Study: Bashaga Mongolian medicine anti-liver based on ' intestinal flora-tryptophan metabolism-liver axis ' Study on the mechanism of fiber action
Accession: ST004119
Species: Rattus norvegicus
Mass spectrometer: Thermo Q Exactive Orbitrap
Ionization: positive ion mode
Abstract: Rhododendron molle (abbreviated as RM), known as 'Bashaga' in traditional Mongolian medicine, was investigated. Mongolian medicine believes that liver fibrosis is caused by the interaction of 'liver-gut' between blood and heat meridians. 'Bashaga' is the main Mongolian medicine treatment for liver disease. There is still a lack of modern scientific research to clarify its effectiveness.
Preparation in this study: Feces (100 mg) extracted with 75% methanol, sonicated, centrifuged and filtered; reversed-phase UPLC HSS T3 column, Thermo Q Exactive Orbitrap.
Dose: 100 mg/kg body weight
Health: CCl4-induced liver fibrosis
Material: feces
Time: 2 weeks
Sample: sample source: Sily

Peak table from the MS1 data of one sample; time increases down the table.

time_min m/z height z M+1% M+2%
2.83 229.1183 1.1e6 - - -
2.83 246.1447 1.1e6 - - -
2.83 311.1600 1.1e6 - - -
2.83 190.1438 1.1e6 - - -
2.83 211.1078 1.0e6 - - -
2.83 126.0552 1.0e6 - - -
2.83 298.1760 1.0e6 - - -
2.83 313.1757 1.0e6 - - -
2.83 121.0651 9.3e5 - - -
2.83 201.1234 8.3e5 - - -
2.83 287.1237 8.2e5 - - -
2.83 198.0762 8.1e5 - - -
2.83 244.2019 8.0e5 - - -
2.83 324.1914 7.1e5 - - -
2.83 271.1288 7.0e5 - - -
2.83 219.1339 6.9e5 - - -
2.83 343.1862 6.8e5 - - -
2.83 277.0932 6.4e5 - - -
2.83 212.1028 6.3e5 - - -
2.83 216.1595 6.2e5 - - -
2.83 287.1601 5.8e5 - - -
2.83 256.1290 5.8e5 - - -
2.83 270.1336 5.6e5 - - -
2.83 240.0865 5.2e5 - - -
2.83 221.1284 5.0e5 - - -
2.83 341.1705 4.9e5 - - -
2.83 207.1128 4.7e5 - - -
2.83 296.1604 4.7e5 - - -
2.83 142.0863 4.5e5 - - -
2.83 284.1242 4.2e5 - - -
2.83 330.1654 4.1e5 - - -
2.83 446.1788 4.1e5 - - -
2.83 340.1867 4.0e5 - - -
2.83 309.1444 3.8e5 - - -
2.83 317.1343 3.3e5 - - -
2.83 331.1500 3.3e5 - - -
2.83 327.1551 3.2e5 - - -
2.83 122.0603 3.2e5 - - -
2.83 244.1544 3.1e5 - - -
2.83 167.0816 3.1e5 - - -
2.83 280.1292 3.0e5 - - -
2.83 256.0815 2.6e5 - - -
2.86 144.0656 2.2e6 - - -
2.86 257.1131 1.6e6 - - -
2.86 224.1282 1.6e6 - - -
2.86 151.0615 1.4e6 - - -
2.86 194.0813 1.1e6 - - -
2.86 253.0819 9.5e5 - - -
2.86 127.5970 9.5e5 - - -
2.86 137.1073 9.4e5 - - -
2.86 214.1186 8.6e5 - - -
2.86 240.1343 8.4e5 - - -
2.86 199.1078 8.0e5 - - -
2.86 241.1182 7.7e5 - - -
2.86 182.1178 7.3e5 - - -
2.86 262.1108 6.9e5 - - -
2.86 183.1129 6.9e5 - - -
2.86 242.1133 6.7e5 - - -
2.86 154.6022 6.6e5 - - -
2.86 260.1493 6.5e5 - - -
2.86 160.0969 6.1e5 - - -
2.86 269.1133 5.3e5 - - -
2.86 210.0763 5.2e5 - - -
2.86 230.1024 5.1e5 - - -
2.86 342.1546 5.0e5 - - -
2.86 239.1026 4.9e5 - - -
2.86 172.0968 4.7e5 - - -
2.86 318.1657 4.7e5 - - -
2.86 127.0392 4.3e5 - - -
2.86 310.1760 4.0e5 - - -
2.86 285.1558 3.6e5 - - -
2.86 343.1500 3.5e5 - - -
2.86 228.1232 3.4e5 - - -
2.86 138.0913 3.3e5 - - -
2.86 216.0867 3.2e5 - - -
2.86 111.0444 2.9e5 - - -
2.90 180.1020 2.1e6 - - -
2.90 254.1386 1.7e6 - - -
2.90 355.1862 1.6e6 - - -
2.90 160.0758 1.5e6 - - -
2.90 215.1391 1.5e6 - - -
2.90 225.1233 1.5e6 - - -
2.90 228.1343 1.4e6 - - -
2.90 148.0393 1.4e6 - - -
2.90 256.1179 1.1e6 - - -
2.90 285.1444 1.1e6 - - -
2.90 354.2021 1.0e6 - - -
2.90 264.1341 8.7e5 - - -
2.90 169.0972 7.9e5 - - -
2.90 216.1343 7.1e5 - - -
2.90 184.1081 6.9e5 - - -
2.90 238.1072 6.3e5 - - -
2.90 241.1546 6.2e5 - - -
2.90 140.0342 5.9e5 - - -
2.90 154.0863 5.8e5 - - -
2.90 211.1441 5.6e5 - - -
2.90 116.0710 5.6e5 - - -
2.90 300.1553 5.2e5 - - -
2.90 282.1448 5.1e5 - - -
2.90 208.0968 4.9e5 - - -
2.90 284.1605 4.7e5 - - -
2.90 278.1500 4.7e5 - - -
2.90 301.1396 4.7e5 - - -
2.90 327.1914 4.6e5 - - -
2.90 294.1811 4.4e5 - - -
2.90 254.1497 4.2e5 - - -
2.90 299.1244 4.2e5 - - -
2.90 204.1237 4.0e5 - - -
2.90 259.1652 3.9e5 - - -
2.90 323.1598 3.9e5 - - -
2.90 313.1394 3.7e5 - - -
2.90 339.1551 3.7e5 - - -
2.90 191.1179 3.6e5 - - -
2.90 193.0973 3.2e5 - - -
2.90 328.1865 3.0e5 - - -
2.90 222.1123 2.8e5 - - -
2.90 326.2072 2.6e5 - - -
2.90 118.0866 2.6e5 - - -
2.93 280.1655 2.0e6 - - -
2.93 324.1805 1.9e6 - - -
2.93 281.1496 1.7e6 - - -
2.93 251.1389 1.5e6 - - -
2.93 253.1546 1.3e6 - - -
2.93 234.1237 9.2e5 - - -
2.93 181.1336 7.7e5 - - -
2.93 252.1229 6.2e5 - - -
2.93 180.9898 5.9e5 - - -
2.93 266.1386 5.5e5 - - -
2.93 238.1437 5.2e5 - - -
2.93 162.1126 5.2e5 - - -
2.93 479.1870 3.5e5 - - -
2.93 337.1752 2.9e5 - - -
2.93 221.0920 2.2e5 - - -
2.97 244.2384 1.9e6 - - -
2.97 208.1333 1.4e6 - - -
2.97 231.1453 9.0e5 - - -
2.97 114.9645 8.1e5 - - -
2.97 279.1341 7.5e5 - - -
2.97 253.1183 6.8e5 - - -
2.97 154.0499 6.1e5 - - -
2.97 295.1291 5.6e5 - - -
2.97 350.1709 5.1e5 - - -
2.97 112.9672 5.1e5 - - -
2.97 139.0754 4.9e5 - - -
2.97 270.1449 4.7e5 - - -
2.97 284.1493 4.5e5 - - -
2.97 263.1389 4.5e5 - - -
2.97 213.0870 4.0e5 - - -
2.97 199.1807 4.0e5 - - -
2.97 293.1494 3.9e5 - - -
2.97 273.1081 3.9e5 - - -
2.97 288.1918 3.7e5 - - -
2.97 355.1499 3.6e5 - - -
2.97 213.1598 3.5e5 - - -
2.97 338.1709 3.3e5 - - -
2.97 282.1813 3.0e5 - - -
2.97 263.1159 2.8e5 - - -
2.97 308.1603 2.7e5 - - -
2.97 158.9488 2.7e5 - - -
2.97 282.1700 2.2e5 - - -
2.97 298.1650 1.7e5 - - -
3.00 265.1546 1.2e6 - - -
3.00 200.0918 7.1e5 - - -
3.00 260.1604 6.8e5 - - -
3.00 149.0598 6.6e5 - - -
3.00 267.1703 6.1e5 - - -
3.00 199.1442 5.5e5 - - -
3.00 103.0547 5.4e5 - - -
3.00 301.1758 4.8e5 - - -
3.00 117.9599 4.4e5 - - -
3.00 232.1180 4.4e5 - - -
3.00 195.0653 4.2e5 - - -
3.00 242.1499 3.8e5 - - -
3.00 219.1129 3.3e5 - - -
3.00 180.0657 3.2e5 - - -
3.00 348.1555 3.1e5 - - -
3.00 362.2073 2.8e5 - - -
3.00 192.1020 2.4e5 - - -
3.00 352.1867 2.2e5 - - -
3.04 202.1075 1.8e6 - - -
3.04 184.0970 1.0e6 - - -
3.04 158.0357 9.7e5 - - -
3.04 233.1496 8.3e5 - - -
3.04 148.1122 8.0e5 - - -
3.04 314.2073 4.1e5 - - -
3.04 302.1387 3.9e5 - - -
3.04 236.1280 3.9e5 - - -
3.04 195.1494 1.8e5 - - -
3.07 229.1547 1.5e6 - - -
3.07 218.0926 4.6e5 - - -
3.07 155.0704 3.5e5 - - -
3.07 255.1701 2.6e5 - - -
3.07 215.0913 2.5e5 - - -
3.07 186.9811 2.1e5 - - -
3.11 111.9687 2.0e6 - - -
3.11 206.0450 1.9e6 - - -
3.11 250.2013 1.1e6 - - -
3.11 257.1859 1.0e6 - - -
3.11 199.9755 8.5e5 - - -
3.11 140.0707 7.3e5 - - -
